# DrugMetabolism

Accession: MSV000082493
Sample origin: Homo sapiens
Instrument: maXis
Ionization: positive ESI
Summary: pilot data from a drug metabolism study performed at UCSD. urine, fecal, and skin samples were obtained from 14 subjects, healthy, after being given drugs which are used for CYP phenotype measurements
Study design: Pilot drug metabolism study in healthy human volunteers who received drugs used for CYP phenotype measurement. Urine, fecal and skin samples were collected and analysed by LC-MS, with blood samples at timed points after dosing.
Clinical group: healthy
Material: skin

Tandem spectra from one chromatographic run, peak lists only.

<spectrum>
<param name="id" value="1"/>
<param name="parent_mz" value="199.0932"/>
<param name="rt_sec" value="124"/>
<mz_values>199.094 181.086 139.077 158.039 139.034 141.088 125.091 95.044 127.075 143.014</mz_values>
<intensity_values>100 32 12 8 7 6 6 5 5 5</intensity_values>
</spectrum>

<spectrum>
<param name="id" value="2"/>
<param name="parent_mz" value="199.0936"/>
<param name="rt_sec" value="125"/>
<mz_values>199.094 181.087 183.099 99.040 95.048 147.051 182.084 167.035 170.124 143.050</mz_values>
<intensity_values>100 21 14 12 9 8 7 6 6 6</intensity_values>
</spectrum>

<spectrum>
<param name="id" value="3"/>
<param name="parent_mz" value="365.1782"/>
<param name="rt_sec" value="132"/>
<mz_values>365.178 347.167 324.207 319.114 363.126 201.095 348.169 174.996 223.098 153.048</mz_values>
<intensity_values>100 33 4 3 2 2 2 2 2 2</intensity_values>
</spectrum>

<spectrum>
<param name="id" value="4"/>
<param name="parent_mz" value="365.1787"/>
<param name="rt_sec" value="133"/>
<mz_values>365.178 347.169 185.080 363.168 348.167 294.085 97.025 182.054 229.077 167.064</mz_values>
<intensity_values>100 26 12 5 5 4 4 2 2 2</intensity_values>
</spectrum>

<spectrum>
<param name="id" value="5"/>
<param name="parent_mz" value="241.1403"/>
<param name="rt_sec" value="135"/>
<mz_values>241.140 118.061 105.070 109.061 201.015 163.111 179.197 158.999 107.091 181.084</mz_values>
<intensity_values>100 9 8 8 8 7 7 7 7 7</intensity_values>
</spectrum>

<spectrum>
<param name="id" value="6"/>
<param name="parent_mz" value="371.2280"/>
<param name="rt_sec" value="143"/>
<mz_values>133.083 371.230 89.055 177.112 207.136 221.140 189.125 328.209 283.174 134.090</mz_values>
<intensity_values>100 81 65 39 11 11 6 6 5 5</intensity_values>
</spectrum>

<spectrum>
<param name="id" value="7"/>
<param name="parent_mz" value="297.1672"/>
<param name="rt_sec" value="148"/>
<mz_values>297.167 295.153 295.118 279.119 280.162 263.172 135.076 221.109 272.083 107.044</mz_values>
<intensity_values>100 11 7 6 6 5 5 4 4 3</intensity_values>
</spectrum>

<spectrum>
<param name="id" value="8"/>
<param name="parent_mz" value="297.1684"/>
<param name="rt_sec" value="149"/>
<mz_values>297.168 295.150 295.120 191.105 151.072 215.187 152.923 99.042 279.090 188.043</mz_values>
<intensity_values>100 19 11 10 9 8 7 7 7 7</intensity_values>
</spectrum>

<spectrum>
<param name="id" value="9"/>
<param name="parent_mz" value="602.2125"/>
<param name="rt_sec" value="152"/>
<mz_values>249.112 602.213 267.122 521.189 250.115 251.122 521.683 268.126 219.102 167.074</mz_values>
<intensity_values>100 42 26 11 9 6 5 5 4 3</intensity_values>
</spectrum>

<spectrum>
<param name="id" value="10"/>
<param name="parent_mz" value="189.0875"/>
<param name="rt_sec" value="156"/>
<mz_values>189.089 149.041 153.127 163.078 138.095 153.086 97.003 138.981 142.078 129.061</mz_values>
<intensity_values>100 18 9 8 7 7 7 7 7 6</intensity_values>
</spectrum>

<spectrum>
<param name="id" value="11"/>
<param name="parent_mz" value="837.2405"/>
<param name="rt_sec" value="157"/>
<mz_values>285.021 287.019 156.009 286.023 249.112 267.124 288.020</mz_values>
<intensity_values>100 36 16 13 8 6 3</intensity_values>
</spectrum>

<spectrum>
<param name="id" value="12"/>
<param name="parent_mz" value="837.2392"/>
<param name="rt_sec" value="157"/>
<mz_values>285.020 287.018 286.025 156.009 249.112 267.123 575.209 288.021</mz_values>
<intensity_values>100 30 16 14 10 8 5 3</intensity_values>
</spectrum>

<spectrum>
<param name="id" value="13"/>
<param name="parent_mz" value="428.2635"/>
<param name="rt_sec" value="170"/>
<mz_values>89.056 177.112 133.085 102.064 155.100 124.075 80.051 221.137 426.220 207.132</mz_values>
<intensity_values>100 83 67 34 27 23 22 19 14 11</intensity_values>
</spectrum>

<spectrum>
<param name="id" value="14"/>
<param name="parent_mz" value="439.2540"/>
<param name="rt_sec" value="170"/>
<mz_values>437.248 89.057 133.083 166.088 144.077 177.112 188.103 232.132 265.141 102.062</mz_values>
<intensity_values>100 88 75 58 31 28 25 21 17 14</intensity_values>
</spectrum>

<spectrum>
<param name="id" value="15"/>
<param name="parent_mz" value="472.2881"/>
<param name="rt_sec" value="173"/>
<mz_values>133.083 89.055 177.112 469.249 124.078 469.754 199.126 146.093 155.096 221.139</mz_values>
<intensity_values>100 94 80 40 35 24 23 21 20 18</intensity_values>
</spectrum>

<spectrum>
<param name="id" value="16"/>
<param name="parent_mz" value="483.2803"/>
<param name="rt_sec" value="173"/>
<mz_values>133.083 89.055 166.089 210.118 481.243 177.112 188.099 481.280 221.138 144.074</mz_values>
<intensity_values>100 60 56 50 38 36 31 26 23 22</intensity_values>
</spectrum>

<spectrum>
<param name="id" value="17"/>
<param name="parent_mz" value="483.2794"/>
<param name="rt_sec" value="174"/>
<mz_values>89.056 481.278 133.081 481.243 166.090 144.077 177.110 283.150 221.136 188.103</mz_values>
<intensity_values>100 81 71 70 60 52 33 29 26 25</intensity_values>
</spectrum>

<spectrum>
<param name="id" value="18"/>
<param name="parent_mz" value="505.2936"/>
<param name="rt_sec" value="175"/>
<mz_values>295.047 188.104 89.057 144.074 293.140 133.083 177.111 313.063 210.119 233.076</mz_values>
<intensity_values>100 72 70 70 56 48 45 38 37 35</intensity_values>
</spectrum>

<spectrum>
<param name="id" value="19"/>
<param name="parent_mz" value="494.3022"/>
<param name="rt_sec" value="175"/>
<mz_values>133.084 283.152 177.112 233.077 155.098 102.063 151.039 89.056 301.097 284.152</mz_values>
<intensity_values>100 82 69 44 40 36 36 35 29 25</intensity_values>
</spectrum>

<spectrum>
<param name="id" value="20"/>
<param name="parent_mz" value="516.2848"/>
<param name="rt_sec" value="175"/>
<mz_values>516.286 209.153 211.168 191.140 193.159 307.151 133.083 89.055 233.079 135.111</mz_values>
<intensity_values>100 63 50 31 19 15 14 12 11 11</intensity_values>
</spectrum>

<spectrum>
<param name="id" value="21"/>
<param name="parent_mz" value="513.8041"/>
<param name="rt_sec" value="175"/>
<mz_values>209.152 191.142 211.168 133.085 233.077 133.096 210.156 177.112 193.159 151.109</mz_values>
<intensity_values>100 62 24 22 20 18 18 17 17 16</intensity_values>
</spectrum>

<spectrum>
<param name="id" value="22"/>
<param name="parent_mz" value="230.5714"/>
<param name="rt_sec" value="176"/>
<mz_values>105.030 215.022 197.011 149.058 207.053 179.001 150.059 163.025 225.064 160.990</mz_values>
<intensity_values>100 36 33 27 23 20 15 14 13 12</intensity_values>
</spectrum>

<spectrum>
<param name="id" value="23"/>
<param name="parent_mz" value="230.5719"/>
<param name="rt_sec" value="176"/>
<mz_values>105.030 215.021 197.011 179.002 149.059 225.063 150.061 106.033 207.053 160.989</mz_values>
<intensity_values>100 47 46 35 24 23 20 19 19 17</intensity_values>
</spectrum>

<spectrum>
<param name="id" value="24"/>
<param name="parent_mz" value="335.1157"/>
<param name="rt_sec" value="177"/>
<mz_values>230.070 231.073 267.053 105.030 207.056 285.065</mz_values>
<intensity_values>100 6 5 5 4 4</intensity_values>
</spectrum>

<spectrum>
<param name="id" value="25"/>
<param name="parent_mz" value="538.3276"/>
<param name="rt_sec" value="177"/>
<mz_values>89.056 133.085 177.110 155.099 535.294 233.078 221.140 536.259 477.247 535.218</mz_values>
<intensity_values>100 77 42 41 36 27 23 22 20 19</intensity_values>
</spectrum>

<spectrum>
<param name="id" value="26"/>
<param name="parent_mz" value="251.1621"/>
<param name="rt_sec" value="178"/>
<mz_values>251.162 171.114 171.051 235.165 97.061 217.100 174.105 233.160 145.105 179.082</mz_values>
<intensity_values>100 3 2 2 2 2 2 2 2 2</intensity_values>
</spectrum>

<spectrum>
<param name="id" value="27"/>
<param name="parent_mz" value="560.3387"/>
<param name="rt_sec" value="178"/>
<mz_values>133.083 177.111 89.057 199.123 221.138 349.163 351.215 351.176 337.106 155.100</mz_values>
<intensity_values>100 78 68 60 49 39 38 37 32 25</intensity_values>
</spectrum>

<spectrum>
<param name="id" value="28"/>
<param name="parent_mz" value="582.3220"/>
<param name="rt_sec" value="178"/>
<mz_values>582.322 133.084 579.841 89.056 571.325 579.313 375.159 351.209 144.074 571.834</mz_values>
<intensity_values>100 12 11 8 7 7 5 5 4 4</intensity_values>
</spectrum>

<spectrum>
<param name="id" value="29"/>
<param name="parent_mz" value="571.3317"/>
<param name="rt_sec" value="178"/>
<mz_values>133.082 188.103 365.137 210.116 144.074 89.056 569.311 365.202 184.072 177.110</mz_values>
<intensity_values>100 84 81 81 77 75 52 48 47 47</intensity_values>
</spectrum>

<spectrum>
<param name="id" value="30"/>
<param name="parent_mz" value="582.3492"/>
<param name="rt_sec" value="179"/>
<mz_values>133.083 89.055 177.112 268.083 221.140 337.106 243.150 155.099 579.846 580.368</mz_values>
<intensity_values>100 98 96 47 32 31 30 25 23 21</intensity_values>
</spectrum>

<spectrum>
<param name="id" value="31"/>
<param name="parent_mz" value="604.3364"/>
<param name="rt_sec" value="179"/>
<mz_values>604.335 601.849 602.362 133.087 601.318 337.100 365.134 335.180 188.104 210.112</mz_values>
<intensity_values>100 8 7 7 6 5 4 3 3 3</intensity_values>
</spectrum>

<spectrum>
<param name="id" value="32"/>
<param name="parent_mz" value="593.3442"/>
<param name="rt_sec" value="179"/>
<mz_values>133.084 89.055 210.113 188.102 166.089 351.178 221.136 144.074 177.110 591.325</mz_values>
<intensity_values>100 80 54 43 36 31 29 25 24 24</intensity_values>
</spectrum>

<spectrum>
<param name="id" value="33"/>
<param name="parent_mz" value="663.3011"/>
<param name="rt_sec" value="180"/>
<mz_values>139.073 301.126 351.175 335.183 351.213 157.086 121.060 327.157 345.168 302.136</mz_values>
<intensity_values>100 55 38 18 18 13 13 12 10 7</intensity_values>
</spectrum>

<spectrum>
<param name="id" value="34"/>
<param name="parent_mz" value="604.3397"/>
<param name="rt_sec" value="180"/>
<mz_values>604.337 133.084 177.110 221.139 89.055 199.126 243.143 602.360 124.080 601.334</mz_values>
<intensity_values>100 52 39 21 18 17 15 12 11 10</intensity_values>
</spectrum>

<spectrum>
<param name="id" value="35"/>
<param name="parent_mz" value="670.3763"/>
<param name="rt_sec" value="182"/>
<mz_values>670.376 667.894 668.402 133.083 353.200 667.362 485.299 659.882 365.196 177.111</mz_values>
<intensity_values>100 13 11 9 6 5 5 4 4 4</intensity_values>
</spectrum>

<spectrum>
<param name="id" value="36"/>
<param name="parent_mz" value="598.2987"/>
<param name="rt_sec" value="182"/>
<mz_values>184.074 307.168 598.296 595.342 283.169 349.179 596.338 325.181 308.170 187.112</mz_values>
<intensity_values>100 93 93 44 36 32 20 19 19 18</intensity_values>
</spectrum>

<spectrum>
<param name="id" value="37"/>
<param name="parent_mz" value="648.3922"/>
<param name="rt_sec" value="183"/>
<mz_values>337.106 133.083 337.199 89.054 177.106 335.181 349.205 393.220 87.041 255.154</mz_values>
<intensity_values>100 44 19 16 13 12 10 10 10 10</intensity_values>
</spectrum>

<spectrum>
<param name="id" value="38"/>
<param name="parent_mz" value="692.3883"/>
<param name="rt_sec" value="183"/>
<mz_values>692.387 133.085 177.110 689.394 89.056 205.120 199.125 689.900 690.417 377.195</mz_values>
<intensity_values>100 11 8 8 7 7 7 7 7 6</intensity_values>
</spectrum>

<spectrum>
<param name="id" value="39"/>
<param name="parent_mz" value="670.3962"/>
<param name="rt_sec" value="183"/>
<mz_values>133.085 221.119 668.397 181.097 667.366 349.205 363.172 243.153 668.892 304.161</mz_values>
<intensity_values>100 49 46 44 44 40 40 38 38 33</intensity_values>
</spectrum>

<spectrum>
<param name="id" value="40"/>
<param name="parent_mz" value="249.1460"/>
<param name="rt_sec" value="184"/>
<mz_values>249.147 129.049 107.084 214.116 169.077 219.076 233.159 197.005 165.128 189.071</mz_values>
<intensity_values>100 3 3 2 2 2 2 2 2 2</intensity_values>
</spectrum>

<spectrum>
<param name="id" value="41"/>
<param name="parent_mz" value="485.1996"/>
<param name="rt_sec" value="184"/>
<mz_values>485.201 317.085 483.262 277.140 482.254 481.924 133.088 318.094 177.113 261.113</mz_values>
<intensity_values>100 21 19 10 9 6 6 5 5 5</intensity_values>
</spectrum>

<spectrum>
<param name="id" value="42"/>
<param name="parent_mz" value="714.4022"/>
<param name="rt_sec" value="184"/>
<mz_values>714.401 711.394 351.173 255.151 711.897 177.093 299.186 357.187 161.094 327.184</mz_values>
<intensity_values>100 12 11 11 10 10 10 10 9 9</intensity_values>
</spectrum>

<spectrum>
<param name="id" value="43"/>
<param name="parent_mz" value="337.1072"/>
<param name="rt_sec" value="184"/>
<mz_values>337.105 335.186 317.170 335.139 291.134 248.084 234.130 166.096 249.105 184.101</mz_values>
<intensity_values>100 22 3 3 2 2 2 2 2 2</intensity_values>
</spectrum>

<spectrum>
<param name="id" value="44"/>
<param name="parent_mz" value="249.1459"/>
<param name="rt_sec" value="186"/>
<mz_values>249.147 236.118 107.047 220.092 213.162 161.074 186.081 207.084 211.101 177.008</mz_values>
<intensity_values>100 4 3 3 3 2 2 2 2 2</intensity_values>
</spectrum>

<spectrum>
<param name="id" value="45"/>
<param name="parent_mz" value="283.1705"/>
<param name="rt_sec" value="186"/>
<mz_values>107.046 189.128 265.146 179.000 265.176 205.119 232.082 223.131 149.060 226.129</mz_values>
<intensity_values>100 26 19 14 11 9 9 8 8 8</intensity_values>
</spectrum>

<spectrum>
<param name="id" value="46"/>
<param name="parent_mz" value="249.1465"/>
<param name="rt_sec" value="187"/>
<mz_values>249.146 163.110 191.068 191.137 220.084 229.079 229.939 120.089 186.073 233.137</mz_values>
<intensity_values>100 5 4 3 3 3 3 3 3 3</intensity_values>
</spectrum>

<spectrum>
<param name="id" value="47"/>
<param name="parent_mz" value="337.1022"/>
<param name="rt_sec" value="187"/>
<mz_values>337.107 335.185 335.148 153.090 137.098 235.172 215.154 283.141 125.101 139.110</mz_values>
<intensity_values>100 25 7 3 2 2 1 1 1 1</intensity_values>
</spectrum>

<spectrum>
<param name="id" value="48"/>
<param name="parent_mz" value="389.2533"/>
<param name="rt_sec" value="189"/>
<mz_values>389.250 235.096 233.079 210.070 387.171 220.034 195.068 370.279 125.096 183.137</mz_values>
<intensity_values>100 7 6 4 4 3 3 3 3 3</intensity_values>
</spectrum>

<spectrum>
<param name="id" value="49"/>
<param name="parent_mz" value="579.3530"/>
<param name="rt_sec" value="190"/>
<mz_values>579.350 577.334 133.081 89.057 267.159 577.295 177.113 221.137 309.162 80.050</mz_values>
<intensity_values>100 62 42 30 28 27 23 23 17 16</intensity_values>
</spectrum>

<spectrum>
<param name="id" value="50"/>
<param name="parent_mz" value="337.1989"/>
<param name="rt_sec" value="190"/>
<mz_values>337.200 335.180 153.088 139.073 135.117 319.146 169.050 141.089 149.058 217.121</mz_values>
<intensity_values>100 16 2 1 1 1 1 1 1 1</intensity_values>
</spectrum>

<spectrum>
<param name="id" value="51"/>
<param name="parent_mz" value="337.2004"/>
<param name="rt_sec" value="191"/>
<mz_values>337.200 335.184 335.144 319.148 195.095 177.052 205.118 301.186 151.109 319.199</mz_values>
<intensity_values>100 35 8 3 3 3 2 2 2 2</intensity_values>
</spectrum>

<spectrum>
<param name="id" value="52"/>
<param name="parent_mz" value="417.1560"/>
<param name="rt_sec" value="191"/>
<mz_values>191.071 417.154 415.201 399.206 213.111 227.126 233.078 181.044 99.040 415.236</mz_values>
<intensity_values>100 81 63 45 37 27 27 26 25 25</intensity_values>
</spectrum>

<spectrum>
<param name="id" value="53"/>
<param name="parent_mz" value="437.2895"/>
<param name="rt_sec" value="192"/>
<mz_values>435.238 437.286 417.240 419.289 377.236 247.111 97.059 321.172 217.142 265.139</mz_values>
<intensity_values>100 81 11 7 5 5 5 5 4 4</intensity_values>
</spectrum>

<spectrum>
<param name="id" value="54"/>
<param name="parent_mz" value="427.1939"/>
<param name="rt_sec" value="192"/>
<mz_values>427.198 425.209 425.259 261.153 155.106 125.094 351.219 393.230 399.177 191.144</mz_values>
<intensity_values>100 69 23 18 16 15 15 12 12 11</intensity_values>
</spectrum>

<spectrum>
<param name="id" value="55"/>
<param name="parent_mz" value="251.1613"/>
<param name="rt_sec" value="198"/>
<mz_values>251.161 233.152 229.073 227.058 234.114 245.152 96.091 166.049 115.029 85.059</mz_values>
<intensity_values>100 3 3 3 3 3 2 2 2 2</intensity_values>
</spectrum>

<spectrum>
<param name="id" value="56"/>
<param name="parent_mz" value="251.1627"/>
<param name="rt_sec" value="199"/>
<mz_values>251.162 244.125 165.086 249.108 199.099 139.074 211.100 233.140 232.135 145.097</mz_values>
<intensity_values>100 11 8 7 6 6 5 5 5 5</intensity_values>
</spectrum>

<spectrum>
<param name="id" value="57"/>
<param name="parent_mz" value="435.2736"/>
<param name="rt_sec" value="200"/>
<mz_values>435.271 433.216 433.255 401.217 415.250 321.169 213.112 193.121 165.090 419.273</mz_values>
<intensity_values>100 14 11 4 4 4 3 2 2 2</intensity_values>
</spectrum>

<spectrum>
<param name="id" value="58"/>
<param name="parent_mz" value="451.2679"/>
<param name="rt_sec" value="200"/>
<mz_values>451.266 449.250 335.184 393.225 251.126 433.257 261.116 163.076 351.217 377.199</mz_values>
<intensity_values>100 39 29 11 5 5 4 4 4 3</intensity_values>
</spectrum>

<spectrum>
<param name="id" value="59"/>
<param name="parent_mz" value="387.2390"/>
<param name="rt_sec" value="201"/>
<mz_values>387.241 351.214 189.112 171.102 367.239 369.259 333.205 149.098 353.231 125.095</mz_values>
<intensity_values>100 13 13 12 10 8 8 7 7 6</intensity_values>
</spectrum>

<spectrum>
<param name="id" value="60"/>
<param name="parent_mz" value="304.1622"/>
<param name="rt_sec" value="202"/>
<mz_values>83.082 269.107 245.106 287.117 105.030 157.049 219.100 295.158 251.091 197.012</mz_values>
<intensity_values>100 97 93 73 59 56 54 51 48 40</intensity_values>
</spectrum>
